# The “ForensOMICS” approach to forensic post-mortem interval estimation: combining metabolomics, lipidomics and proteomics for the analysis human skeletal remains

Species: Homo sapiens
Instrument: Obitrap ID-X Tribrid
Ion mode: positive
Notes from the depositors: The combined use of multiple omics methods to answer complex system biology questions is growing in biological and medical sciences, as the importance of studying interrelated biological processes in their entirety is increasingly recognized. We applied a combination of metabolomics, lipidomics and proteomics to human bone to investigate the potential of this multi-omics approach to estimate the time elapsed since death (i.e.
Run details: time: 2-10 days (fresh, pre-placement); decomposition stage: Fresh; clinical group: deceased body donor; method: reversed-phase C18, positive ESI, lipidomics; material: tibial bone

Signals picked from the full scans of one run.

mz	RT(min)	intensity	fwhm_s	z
528.426	3.44	1.6e6	9	1
814.074	3.44	1.3e6	6	-
684.540	3.44	1.2e6	14	-
696.576	3.44	1.1e6	10	1
524.452	3.44	1.1e6	5	1
533.381	3.44	1.1e6	9	-
496.421	3.44	1.1e6	9	-
836.087	3.44	1.1e6	5	-
686.520	3.44	1.1e6	13	1
378.358	3.44	9.5e5	5	-
510.436	3.44	8.1e5	5	-
582.472	3.44	7.3e5	6	1
493.389	3.44	6.8e5	9	1
822.071	3.44	6.1e5	6	-
633.509	3.44	5.7e5	6	-
901.626	3.44	5.4e5	5	-
879.611	3.44	5.2e5	8	-
976.746	3.44	5.2e5	5	-
708.541	3.44	5.0e5	14	1
596.510	3.44	4.8e5	6	-
535.902	3.44	4.8e5	11	-
953.673	3.44	4.6e5	3	1
870.664	3.44	4.5e5	6	-
487.361	3.44	4.5e5	7	-
539.050	3.44	4.4e5	20	-
810.607	3.44	4.2e5	7	-
1140.817	3.44	4.2e5	9	-
474.864	3.44	3.9e5	6	2
813.572	3.51	2.0e6	2	1
835.586	3.51	2.0e6	2	1
557.460	3.51	1.6e6	9	1
755.531	3.51	1.6e6	2	-
704.511	3.51	1.5e6	3	-
660.485	3.51	1.3e6	2	-
732.546	3.51	1.2e6	2	-
712.572	3.51	1.2e6	14	-
422.384	3.51	1.1e6	2	1
452.395	3.51	1.1e6	3	-
778.046	3.51	1.1e6	2	-
461.364	3.51	1.1e6	6	2
857.598	3.51	1.0e6	2	-
821.570	3.51	9.2e5	2	2
563.068	3.51	8.5e5	2	-
880.113	3.51	8.1e5	2	2
842.634	3.51	7.7e5	7	-
1168.848	3.51	7.7e5	2	1
510.436	3.51	7.6e5	2	-
858.662	3.51	7.6e5	10	1
747.567	3.51	7.5e5	2	-
920.685	3.51	7.3e5	2	1
1124.822	3.51	7.1e5	2	-
645.497	3.51	6.7e5	2	-
684.504	3.51	6.4e5	3	1
712.536	3.51	6.2e5	6	1
702.213	3.51	6.1e5	5	1
534.385	3.51	6.0e5	9	-
844.084	3.51	5.9e5	2	-
592.419	3.51	5.9e5	11	-
876.660	3.51	5.8e5	2	1
771.051	3.51	5.6e5	2	-
451.390	3.51	5.6e5	6	-
807.594	3.51	5.4e5	2	1
832.637	3.51	5.4e5	11	-
524.708	3.51	5.2e5	3	-
730.245	3.51	4.8e5	3	-
531.386	3.51	4.7e5	2	-
772.614	3.51	4.7e5	3	-
864.656	3.51	4.6e5	3	1
790.555	3.51	4.6e5	12	-
932.722	3.51	4.6e5	3	-
598.504	3.51	4.5e5	6	1
660.986	3.51	4.5e5	3	-
671.486	3.51	4.5e5	3	-
738.550	3.51	4.5e5	3	-
760.579	3.51	4.4e5	3	-
909.647	3.51	4.2e5	3	1
830.634	3.56	1.9e6	8	1
480.426	3.56	5.7e5	7	1
672.538	3.61	5.2e5	9	1
672.503	3.61	1.2e6	6	-
701.539	3.61	9.7e5	7	-
884.680	3.61	6.7e5	8	1
856.649	3.62	2.0e6	7	-
548.393	3.64	6.5e5	3	-
700.535	3.65	2.2e6	6	-
790.588	3.65	1.6e6	5	-
772.548	3.65	1.5e6	7	1
698.520	3.65	1.3e6	13	-
777.544	3.65	1.1e6	7	-
857.653	3.65	1.1e6	7	-
466.410	3.65	8.8e5	5	1
540.447	3.65	8.4e5	10	1
601.471	3.65	7.8e5	7	-
510.437	3.65	7.6e5	8	1
557.915	3.65	6.7e5	17	-
628.499	3.65	6.7e5	5	-
1168.850	3.65	6.3e5	4	-
554.463	3.65	6.1e5	2	-
734.521	3.65	5.8e5	8	-
717.522	3.65	5.6e5	4	1
